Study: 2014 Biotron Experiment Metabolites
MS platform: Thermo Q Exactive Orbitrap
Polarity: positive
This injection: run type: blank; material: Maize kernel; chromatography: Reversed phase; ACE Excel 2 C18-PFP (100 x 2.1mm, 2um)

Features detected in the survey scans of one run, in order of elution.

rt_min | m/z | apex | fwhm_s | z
0.72 | 151.0896 | 5.6e4 | 1 | -
0.73 | 85.0299 | 1.4e5 | 1 | -
0.75 | 84.0449 | 5.5e4 | 2 | -
0.76 | 124.0511 | 5.9e4 | 4 | -
0.77 | 123.0649 | 4.3e5 | 4 | -
0.79 | 84.0691 | 7.0e4 | 4 | -
0.79 | 121.0528 | 5.6e4 | 2 | -
0.80 | 93.0337 | 5.6e4 | 1 | -
0.82 | 149.0926 | 2.5e5 | 1 | -
0.84 | 94.0433 | 1.1e5 | 2 | -
0.85 | 74.0610 | 5.4e4 | 2 | -
0.85 | 85.0301 | 1.4e5 | 1 | -
0.86 | 82.0453 | 2.4e5 | 1 | -
0.86 | 117.0554 | 5.7e4 | 5 | -
0.86 | 175.0971 | 5.6e4 | 1 | -
0.86 | 123.0649 | 3.4e5 | 1 | -
0.87 | 96.0561 | 5.4e4 | 1 | -
0.87 | 93.0337 | 6.7e4 | 1 | -
0.87 | 85.0302 | 1.5e5 | 1 | -
0.88 | 151.0895 | 6.5e4 | 2 | -
0.88 | 149.0925 | 4.0e5 | 1 | -
0.88 | 98.0720 | 7.3e4 | 1 | -
0.88 | 99.0449 | 6.0e4 | 1 | -
0.88 | 121.0529 | 5.7e4 | 3 | -
0.88 | 104.0374 | 9.6e4 | 3 | -
0.88 | 103.0397 | 6.1e4 | 1 | -
0.91 | 85.0299 | 1.2e5 | 1 | -
0.98 | 127.0396 | 7.0e4 | 2 | -
0.98 | 166.1091 | 6.1e4 | 1 | -
0.98 | 149.0927 | 2.9e5 | 1 | -
0.99 | 108.0570 | 3.5e5 | 3 | -
0.99 | 95.0498 | 1.7e5 | 3 | -
0.99 | 87.0448 | 1.2e5 | 4 | -
0.99 | 123.0650 | 3.9e5 | 1 | -
0.99 | 171.1493 | 1.1e5 | 4 | -
0.99 | 122.0717 | 7.3e4 | 2 | -
0.99 | 148.0842 | 5.6e4 | 1 | -
0.99 | 133.0643 | 1.1e6 | 4 | -
0.99 | 99.0795 | 2.6e5 | 4 | -
0.99 | 86.0247 | 1.9e5 | 4 | -
0.99 | 174.0902 | 1.2e5 | 3 | -
0.99 | 105.0450 | 1.2e5 | 4 | -
0.99 | 84.0565 | 1.0e5 | 4 | -
0.99 | 126.0791 | 8.7e4 | 4 | -
0.99 | 119.0611 | 7.3e4 | 4 | -
0.99 | 111.0801 | 6.9e4 | 4 | -
0.99 | 175.0984 | 5.3e4 | 1 | -
0.99 | 99.0559 | 1.2e5 | 4 | -
0.99 | 137.0856 | 1.0e5 | 4 | -
1.00 | 149.0926 | 2.9e5 | 1 | -
1.00 | 97.0291 | 7.6e4 | 4 | -
1.00 | 127.0138 | 6.6e4 | 4 | -
1.00 | 97.0403 | 8.6e4 | 4 | -
1.00 | 101.0600 | 6.8e4 | 3 | -
1.01 | 84.0690 | 6.7e4 | 3 | -
1.01 | 125.0824 | 9.1e4 | 4 | -
1.02 | 85.0300 | 1.5e5 | 1 | -
1.05 | 94.0435 | 7.5e4 | 1 | -
1.06 | 123.0649 | 4.5e5 | 3 | -
1.06 | 82.0453 | 2.4e5 | 2 | -
1.07 | 149.0634 | 1.0e5 | 2 | -
1.08 | 83.0569 | 1.1e6 | 6 | -
1.08 | 122.0596 | 3.6e5 | 4 | -
1.08 | 137.0951 | 1.0e5 | 4 | -
1.08 | 86.0376 | 7.0e4 | 2 | -
1.08 | 84.0690 | 6.8e4 | 2 | -
1.08 | 212.1179 | 1.2e5 | 6 | -
1.08 | 71.0374 | 1.9e5 | 6 | -
1.08 | 84.0565 | 1.1e5 | 6 | -
1.08 | 80.0501 | 5.6e4 | 2 | -
1.09 | 83.0504 | 2.1e5 | 6 | -
1.09 | 80.0333 | 1.7e5 | 4 | -
1.09 | 126.0790 | 1.1e5 | 5 | -
1.09 | 140.0588 | 4.3e5 | 7 | -
1.09 | 112.0640 | 3.8e5 | 6 | -
1.09 | 122.0717 | 7.0e4 | 2 | -
1.09 | 175.0983 | 6.3e4 | 1 | -
1.09 | 153.0772 | 6.1e4 | 3 | -
1.09 | 74.0609 | 6.0e4 | 1 | -
1.09 | 109.0646 | 5.3e4 | 2 | -
1.09 | 107.0608 | 1.7e6 | 6 | -
1.09 | 132.0564 | 1.4e6 | 6 | -
1.09 | 176.1050 | 1.3e6 | 4 | 1
1.09 | 95.0609 | 5.8e5 | 6 | 1
1.09 | 108.0570 | 3.3e5 | 6 | -
1.09 | 202.1079 | 1.8e5 | 4 | -
1.09 | 163.0992 | 1.5e5 | 5 | -
1.09 | 110.0720 | 1.3e5 | 4 | -
1.09 | 179.0930 | 1.2e5 | 3 | -
1.09 | 95.0249 | 9.4e4 | 3 | -
1.09 | 119.0609 | 8.9e4 | 3 | -
1.09 | 166.1090 | 6.0e4 | 3 | -
1.10 | 91.0296 | 1.5e6 | 7 | -
1.10 | 108.0695 | 5.8e5 | 6 | -
1.10 | 147.0789 | 5.4e5 | 6 | -
1.10 | 110.0482 | 4.2e5 | 6 | -
1.10 | 124.0758 | 2.4e5 | 6 | -
1.10 | 100.0395 | 2.3e5 | 5 | -
1.10 | 126.0660 | 2.1e5 | 4 | -
1.10 | 106.0530 | 1.9e5 | 5 | -
1.10 | 111.0560 | 1.8e5 | 4 | -
1.10 | 104.0372 | 1.3e5 | 3 | -
1.10 | 153.0891 | 1.3e5 | 4 | -
1.10 | 97.0403 | 1.0e5 | 6 | -
1.10 | 101.0600 | 6.8e4 | 5 | -
1.10 | 83.0612 | 6.0e5 | 6 | -
1.10 | 118.0526 | 8.2e4 | 4 | -
1.10 | 111.0799 | 7.4e4 | 3 | -
1.10 | 97.0289 | 7.8e4 | 3 | -
1.13 | 149.0925 | 2.6e5 | 2 | -
1.15 | 94.0432 | 6.4e4 | 1 | -
1.20 | 163.0991 | 1.4e5 | 3 | -
1.20 | 147.0789 | 4.3e5 | 3 | 1
1.20 | 110.0481 | 3.2e5 | 4 | -
1.20 | 100.0396 | 1.9e5 | 3 | -
1.20 | 124.0758 | 1.8e5 | 4 | -
1.20 | 83.0504 | 1.5e5 | 4 | -
1.20 | 106.0529 | 1.5e5 | 3 | -
1.20 | 99.0558 | 1.1e5 | 3 | -
1.20 | 110.0721 | 1.0e5 | 3 | -
1.20 | 97.0403 | 9.0e4 | 3 | -
1.20 | 179.0930 | 9.0e4 | 3 | -
1.20 | 127.0394 | 6.7e4 | 3 | -
1.20 | 122.0712 | 6.1e4 | 1 | -
1.21 | 107.0607 | 1.3e6 | 3 | -
1.21 | 132.0563 | 1.1e6 | 3 | -
1.21 | 176.1050 | 8.6e5 | 3 | 1
1.21 | 133.0642 | 8.0e5 | 3 | -
1.21 | 108.0695 | 4.7e5 | 3 | -
1.21 | 95.0609 | 4.2e5 | 3 | -
1.21 | 140.0587 | 3.6e5 | 3 | 1
1.21 | 122.0596 | 2.5e5 | 3 | -
1.21 | 99.0797 | 1.9e5 | 4 | -
1.21 | 126.0663 | 1.5e5 | 3 | -
1.21 | 171.1490 | 9.6e4 | 3 | -
1.21 | 137.0953 | 8.9e4 | 3 | -
1.21 | 105.0450 | 8.6e4 | 3 | -
1.21 | 126.0789 | 7.2e4 | 3 | -
1.21 | 118.0526 | 6.6e4 | 3 | -
1.21 | 137.0854 | 6.1e4 | 3 | -
1.21 | 119.0612 | 6.0e4 | 3 | -
1.21 | 101.0600 | 5.7e4 | 3 | -
1.21 | 174.0899 | 8.4e4 | 3 | -
1.21 | 86.0375 | 5.6e4 | 3 | -
1.21 | 83.0611 | 4.8e5 | 3 | 1
1.21 | 92.0379 | 1.7e6 | 3 | -
1.21 | 91.0295 | 1.2e6 | 3 | -
1.21 | 95.0565 | 9.0e5 | 3 | -
1.21 | 108.0570 | 2.6e5 | 3 | -
1.21 | 202.1077 | 1.3e5 | 3 | -
1.21 | 111.0560 | 1.1e5 | 3 | -
1.21 | 153.0893 | 8.3e4 | 3 | -
1.21 | 111.0802 | 7.3e4 | 3 | -
1.21 | 121.0584 | 3.2e5 | 3 | -
1.21 | 112.0639 | 2.8e5 | 3 | -
1.21 | 86.0435 | 2.3e5 | 3 | -
1.21 | 86.0246 | 1.7e5 | 4 | -
1.21 | 87.0447 | 9.6e4 | 3 | -
1.21 | 104.0373 | 9.1e4 | 3 | -
1.22 | 71.0373 | 1.5e5 | 3 | -
1.22 | 212.1178 | 7.8e4 | 4 | -
1.22 | 95.0499 | 1.2e5 | 3 | 1
1.31 | 163.0991 | 8.4e4 | 4 | -
1.31 | 202.1082 | 6.7e4 | 3 | -
1.33 | 108.0570 | 1.3e5 | 2 | -
1.33 | 83.0612 | 2.5e5 | 3 | 1
1.33 | 107.0608 | 8.4e5 | 2 | -
1.33 | 132.0564 | 8.3e5 | 3 | -
1.33 | 133.0642 | 5.6e5 | 3 | -
1.33 | 176.1050 | 4.2e5 | 3 | 1
1.33 | 108.0695 | 2.9e5 | 3 | -
1.33 | 147.0789 | 2.4e5 | 3 | -
1.33 | 112.0640 | 2.3e5 | 2 | -
1.33 | 95.0501 | 9.2e4 | 2 | 1
1.33 | 126.0663 | 8.8e4 | 4 | -
1.33 | 111.0560 | 8.0e4 | 2 | -
1.33 | 110.0721 | 5.7e4 | 2 | -
1.33 | 126.0790 | 5.4e4 | 1 | -
1.33 | 93.0452 | 1.9e6 | 2 | -
1.33 | 79.0300 | 1.6e6 | 3 | 1
1.33 | 80.0379 | 1.3e6 | 2 | -
1.33 | 92.0379 | 1.1e6 | 2 | -
1.33 | 91.0295 | 8.9e5 | 2 | -
1.33 | 95.0609 | 2.7e5 | 2 | 1
1.33 | 140.0588 | 2.6e5 | 3 | -
1.33 | 110.0482 | 1.9e5 | 3 | -
1.33 | 99.0797 | 1.4e5 | 3 | -
1.33 | 86.0246 | 1.1e5 | 5 | -
1.33 | 106.0529 | 1.1e5 | 2 | -
1.33 | 100.0396 | 1.1e5 | 4 | -
1.33 | 124.0758 | 1.0e5 | 3 | -
1.33 | 83.0504 | 9.6e4 | 3 | -
1.33 | 71.0373 | 7.7e4 | 2 | -
1.33 | 105.0449 | 6.5e4 | 2 | -
1.33 | 171.1490 | 5.9e4 | 4 | -
1.33 | 104.0374 | 5.9e4 | 2 | -
1.33 | 99.0559 | 5.8e4 | 1 | -
1.33 | 95.0251 | 5.3e4 | 1 | -
1.40 | 176.1050 | 4.2e5 | 2 | 1
1.40 | 162.0863 | 4.1e5 | 3 | -
1.40 | 147.0789 | 2.2e5 | 3 | 1
1.40 | 163.0991 | 9.8e4 | 3 | -
1.40 | 202.1082 | 7.1e4 | 2 | -
1.40 | 174.0898 | 5.3e4 | 2 | -
1.40 | 83.0611 | 2.9e5 | 1 | -
1.40 | 140.0588 | 2.3e5 | 3 | 1
1.40 | 108.0570 | 1.4e5 | 2 | -
1.41 | 108.0695 | 2.3e5 | 3 | -
1.41 | 93.0452 | 1.4e6 | 3 | -
1.41 | 79.0301 | 1.3e6 | 3 | 1
1.41 | 80.0379 | 1.1e6 | 3 | -
1.41 | 92.0379 | 8.2e5 | 2 | -
1.41 | 91.0295 | 6.5e5 | 3 | -
1.41 | 132.0563 | 6.3e5 | 3 | -
1.41 | 133.0642 | 4.6e5 | 2 | -
1.41 | 112.0639 | 1.6e5 | 3 | -
1.41 | 71.0373 | 9.2e4 | 2 | -
1.41 | 83.0504 | 8.7e4 | 3 | -
1.41 | 111.0560 | 6.7e4 | 3 | -
1.41 | 105.0450 | 6.6e4 | 2 | -
1.41 | 212.1177 | 5.7e4 | 3 | -
1.41 | 171.1489 | 5.5e4 | 3 | -
1.41 | 107.0607 | 6.3e5 | 4 | -
1.41 | 95.0610 | 2.3e5 | 3 | -
1.41 | 110.0481 | 1.9e5 | 2 | -
1.41 | 100.0397 | 9.4e4 | 3 | -
1.41 | 124.0758 | 9.2e4 | 3 | -
1.41 | 106.0529 | 9.2e4 | 2 | -
1.41 | 126.0664 | 7.9e4 | 3 | -
1.41 | 95.0501 | 6.8e4 | 2 | -
1.41 | 99.0797 | 1.1e5 | 3 | -
1.50 | 93.0453 | 1.1e6 | 3 | -
1.50 | 80.0379 | 8.4e5 | 3 | -
1.50 | 92.0379 | 5.9e5 | 3 | -
1.50 | 91.0295 | 5.0e5 | 3 | -
1.50 | 107.0608 | 4.5e5 | 4 | -
1.50 | 132.0564 | 4.1e5 | 4 | -
1.50 | 133.0643 | 2.9e5 | 4 | -
1.50 | 108.0696 | 1.7e5 | 4 | -
1.50 | 95.0610 | 1.5e5 | 3 | 1
1.50 | 140.0588 | 1.5e5 | 4 | 1
1.50 | 147.0790 | 1.4e5 | 4 | -
1.50 | 110.0482 | 1.3e5 | 3 | -
1.50 | 112.0640 | 1.2e5 | 3 | -
1.50 | 99.0798 | 1.0e5 | 3 | -
1.50 | 100.0396 | 7.9e4 | 4 | -
1.50 | 163.0992 | 6.1e4 | 4 | -
1.50 | 106.0530 | 5.7e4 | 3 | -
1.50 | 95.0501 | 5.6e4 | 3 | -
1.50 | 79.0301 | 9.3e5 | 3 | 1
1.50 | 83.0504 | 7.3e4 | 3 | -
1.50 | 176.1051 | 2.6e5 | 3 | -
1.50 | 83.0612 | 2.2e5 | 2 | 1
1.50 | 108.0569 | 1.1e5 | 2 | -
1.51 | 124.0759 | 8.2e4 | 3 | -
1.59 | 137.0951 | 7.2e4 | 3 | -
1.59 | 95.0565 | 8.2e5 | 3 | -
1.59 | 100.0395 | 1.6e5 | 3 | -
1.59 | 163.0992 | 1.5e5 | 2 | -
1.59 | 87.0447 | 9.0e4 | 3 | -
1.59 | 110.0722 | 7.9e4 | 2 | -
1.59 | 176.1050 | 8.1e5 | 2 | 1
1.59 | 83.0611 | 4.5e5 | 2 | 1
1.59 | 108.0570 | 2.6e5 | 2 | -
1.59 | 126.0661 | 1.3e5 | 3 | -
1.59 | 99.0559 | 7.9e4 | 3 | -
1.59 | 111.0800 | 6.4e4 | 2 | -
1.60 | 124.0758 | 1.7e5 | 3 | -
1.60 | 99.0796 | 1.7e5 | 3 | -
1.60 | 86.0246 | 1.4e5 | 3 | -
1.60 | 202.1081 | 1.3e5 | 2 | -
1.60 | 71.0373 | 1.3e5 | 2 | -
1.60 | 80.0379 | 1.8e6 | 3 | -
1.60 | 92.0379 | 1.5e6 | 3 | -
1.60 | 107.0608 | 1.2e6 | 3 | -
1.60 | 132.0564 | 1.2e6 | 3 | -
1.60 | 91.0295 | 1.1e6 | 3 | -
1.60 | 133.0642 | 8.7e5 | 3 | -
1.60 | 108.0695 | 4.5e5 | 3 | -
1.60 | 147.0789 | 4.2e5 | 3 | -
1.60 | 95.0609 | 3.9e5 | 3 | -
1.60 | 140.0588 | 3.7e5 | 3 | -
1.60 | 83.0504 | 1.7e5 | 3 | -
1.60 | 106.0529 | 1.3e5 | 3 | -
1.60 | 171.1489 | 9.4e4 | 2 | -
1.60 | 212.1177 | 8.4e4 | 3 | -
1.60 | 179.0930 | 8.3e4 | 2 | -
1.60 | 97.0402 | 6.9e4 | 1 | -
1.60 | 119.0611 | 6.8e4 | 2 | -
1.60 | 110.0482 | 3.2e5 | 3 | -
1.60 | 112.0639 | 2.8e5 | 3 | -
1.60 | 111.0561 | 1.2e5 | 3 | -
1.60 | 104.0374 | 9.3e4 | 2 | -
1.60 | 105.0449 | 8.9e4 | 3 | -
1.60 | 118.0526 | 6.3e4 | 2 | -
1.60 | 126.0791 | 6.2e4 | 3 | -
1.60 | 86.0376 | 5.3e4 | 2 | -
1.60 | 95.0499 | 1.1e5 | 2 | -
1.60 | 153.0894 | 7.9e4 | 3 | -
1.60 | 174.0900 | 7.5e4 | 3 | -
1.70 | 176.1051 | 4.0e5 | 3 | 1
1.70 | 95.0610 | 1.9e5 | 2 | -
1.70 | 99.0799 | 9.8e4 | 3 | -
1.70 | 100.0397 | 8.2e4 | 3 | -
1.70 | 163.0992 | 7.8e4 | 3 | -
1.70 | 95.0502 | 5.4e4 | 3 | -
1.71 | 79.0301 | 1.1e6 | 2 | 1
1.71 | 80.0379 | 9.3e5 | 2 | -
1.71 | 107.0608 | 6.2e5 | 3 | -
1.71 | 150.0859 | 4.3e5 | 3 | 1
1.71 | 83.0612 | 2.7e5 | 2 | 1
1.71 | 108.0696 | 2.2e5 | 3 | 1
1.71 | 83.0504 | 1.0e5 | 2 | -
1.71 | 124.0759 | 9.7e4 | 1 | -
1.71 | 126.0665 | 7.4e4 | 3 | -
1.71 | 71.0374 | 5.8e4 | 3 | -
1.71 | 202.1081 | 5.8e4 | 3 | -
1.72 | 108.0569 | 1.3e5 | 2 | -
1.72 | 133.0643 | 3.9e5 | 3 | -
1.72 | 162.0863 | 3.5e5 | 3 | -
1.72 | 147.0790 | 2.0e5 | 3 | 1
1.72 | 212.1178 | 5.4e4 | 3 | -
1.72 | 93.0453 | 1.2e6 | 3 | -
1.72 | 92.0379 | 6.8e5 | 2 | -
1.72 | 132.0564 | 5.8e5 | 3 | -
1.72 | 91.0297 | 5.4e5 | 2 | -
1.72 | 140.0587 | 1.9e5 | 3 | -
1.72 | 110.0482 | 1.6e5 | 2 | -
1.72 | 112.0640 | 1.5e5 | 3 | -
1.72 | 106.0530 | 7.4e4 | 2 | -
1.72 | 111.0561 | 5.5e4 | 2 | -
1.79 | 133.0642 | 3.4e5 | 3 | -
1.79 | 93.0454 | 1.1e6 | 2 | -
1.79 | 79.0300 | 9.6e5 | 1 | 1
1.79 | 80.0379 | 8.2e5 | 1 | -
1.79 | 92.0379 | 6.0e5 | 1 | -
1.79 | 107.0607 | 5.2e5 | 3 | -
1.79 | 91.0296 | 5.2e5 | 1 | -
1.79 | 132.0563 | 4.9e5 | 3 | -
1.79 | 108.0694 | 2.1e5 | 3 | 1
1.79 | 147.0788 | 1.6e5 | 3 | 1
1.79 | 95.0609 | 1.6e5 | 2 | -
1.79 | 110.0481 | 1.4e5 | 2 | -
1.79 | 122.0595 | 1.2e5 | 3 | -
1.79 | 99.0801 | 8.5e4 | 2 | -
1.79 | 83.0504 | 7.3e4 | 1 | -
1.79 | 126.0662 | 6.4e4 | 3 | -
1.79 | 106.0529 | 6.1e4 | 2 | -
1.81 | 83.0611 | 2.4e5 | 2 | 1
1.81 | 140.0586 | 1.8e5 | 3 | -
1.81 | 112.0639 | 1.3e5 | 4 | -
1.81 | 108.0568 | 1.2e5 | 2 | -
1.81 | 163.0990 | 6.8e4 | 3 | -
1.81 | 176.1051 | 3.1e5 | 3 | 1
1.81 | 124.0759 | 8.1e4 | 2 | -
1.89 | 163.0991 | 7.9e4 | 2 | -
1.90 | 108.0695 | 1.9e5 | 3 | -
1.90 | 176.1050 | 3.2e5 | 3 | 1
1.90 | 83.0612 | 2.3e5 | 2 | 1
1.90 | 147.0789 | 1.8e5 | 3 | -
1.90 | 108.0570 | 1.2e5 | 2 | -
1.90 | 83.0504 | 8.0e4 | 3 | -
1.90 | 137.0955 | 5.4e4 | 3 | -
1.90 | 93.0453 | 1.3e6 | 3 | -
1.90 | 79.0301 | 1.1e6 | 3 | 1
1.90 | 80.0379 | 9.7e5 | 3 | -
1.90 | 92.0379 | 7.3e5 | 3 | -
1.90 | 91.0297 | 6.1e5 | 3 | -
1.90 | 107.0607 | 5.9e5 | 3 | -
1.90 | 132.0563 | 5.4e5 | 3 | -
1.90 | 133.0642 | 3.7e5 | 3 | -
1.90 | 140.0587 | 1.8e5 | 3 | 1
1.90 | 110.0481 | 1.6e5 | 3 | -
1.90 | 112.0639 | 1.5e5 | 3 | -
1.90 | 106.0529 | 6.4e4 | 3 | -
1.90 | 95.0609 | 1.9e5 | 3 | 1
1.90 | 99.0798 | 1.1e5 | 3 | -
1.90 | 100.0398 | 1.0e5 | 3 | -
1.99 | 108.0570 | 1.4e5 | 2 | -
1.99 | 71.0374 | 7.0e4 | 3 | -
1.99 | 83.0612 | 2.9e5 | 2 | 1
1.99 | 99.0797 | 1.4e5 | 3 | -
1.99 | 83.0504 | 1.2e5 | 3 | -
2.00 | 105.0450 | 6.3e4 | 3 | -
2.00 | 111.0561 | 6.3e4 | 3 | -
2.00 | 93.0453 | 1.5e6 | 3 | -
2.00 | 79.0301 | 1.3e6 | 3 | 1
2.00 | 92.0379 | 9.3e5 | 3 | -
2.00 | 91.0296 | 7.3e5 | 3 | -
2.00 | 107.0608 | 7.1e5 | 3 | -
2.00 | 133.0643 | 5.0e5 | 3 | -
2.00 | 108.0696 | 2.6e5 | 3 | 1
2.00 | 112.0640 | 1.8e5 | 3 | -
2.00 | 126.0660 | 8.9e4 | 3 | -
2.00 | 106.0530 | 8.3e4 | 2 | -
2.00 | 95.0499 | 6.3e4 | 3 | -
2.00 | 174.0901 | 5.5e4 | 3 | -
2.00 | 104.0373 | 5.4e4 | 3 | -
2.01 | 132.0564 | 7.0e5 | 3 | -
2.01 | 140.0588 | 2.1e5 | 3 | 1
